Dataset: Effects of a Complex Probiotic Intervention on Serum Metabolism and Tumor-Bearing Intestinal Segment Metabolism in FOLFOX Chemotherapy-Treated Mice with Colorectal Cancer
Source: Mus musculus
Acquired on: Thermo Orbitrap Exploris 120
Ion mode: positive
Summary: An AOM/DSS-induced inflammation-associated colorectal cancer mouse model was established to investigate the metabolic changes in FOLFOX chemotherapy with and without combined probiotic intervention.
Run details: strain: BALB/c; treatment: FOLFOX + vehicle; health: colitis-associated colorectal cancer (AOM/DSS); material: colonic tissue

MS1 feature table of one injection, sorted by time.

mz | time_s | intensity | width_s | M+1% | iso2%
400.269 | 177 | 2.4e6 | 3 | - | -
158.012 | 177 | 1.1e6 | 7 | - | -
171.149 | 177 | 8.0e5 | 20 | - | -
640.365 | 177 | 6.3e5 | 2 | - | -
343.198 | 177 | 5.2e5 | 3 | - | -
182.032 | 177 | 4.8e5 | 9 | - | -
130.086 | 177 | 2.3e6 | 3 | - | -
198.061 | 177 | 1.6e6 | 3 | - | -
85.028 | 177 | 1.6e6 | 3 | - | -
144.102 | 177 | 1.0e6 | 3 | - | -
117.068 | 177 | 6.7e5 | 3 | - | -
246.145 | 177 | 6.2e5 | 3 | - | -
216.072 | 177 | 6.1e5 | 3 | - | -
85.027 | 177 | 3.8e5 | 3 | - | -
383.229 | 177 | 3.3e5 | 6 | - | -
144.032 | 177 | 3.1e5 | 5 | - | -
214.039 | 178 | 2.5e6 | 3 | - | -
85.030 | 178 | 2.4e6 | 3 | - | -
145.049 | 178 | 2.2e6 | 3 | - | -
323.218 | 178 | 1.5e6 | 3 | - | -
239.087 | 178 | 1.5e6 | 3 | - | -
305.207 | 178 | 1.4e6 | 3 | - | -
255.065 | 178 | 1.1e6 | 3 | - | -
71.068 | 178 | 9.0e5 | 7 | - | -
100.113 | 178 | 8.6e5 | 3 | - | -
347.193 | 178 | 5.1e5 | 4 | - | -
104.104 | 178 | 4.9e5 | 6 | - | -
274.049 | 178 | 4.4e5 | 5 | - | -
232.049 | 178 | 3.8e5 | 4 | - | -
385.148 | 178 | 3.6e5 | 3 | - | -
317.182 | 178 | 2.7e5 | 4 | - | -
583.341 | 179 | 1.2e6 | 3 | - | -
78.956 | 179 | 4.3e5 | 4 | - | -
329.032 | 179 | 2.8e5 | 5 | - | -
201.934 | 179 | 5.1e5 | 5 | - | -
75.055 | 179 | 2.9e5 | 5 | - | -
278.952 | 180 | 2.7e6 | 9 | 17 | 25
160.901 | 180 | 2.6e6 | 3 | - | -
294.929 | 180 | 2.0e6 | 8 | - | -
183.005 | 180 | 1.7e6 | 3 | - | -
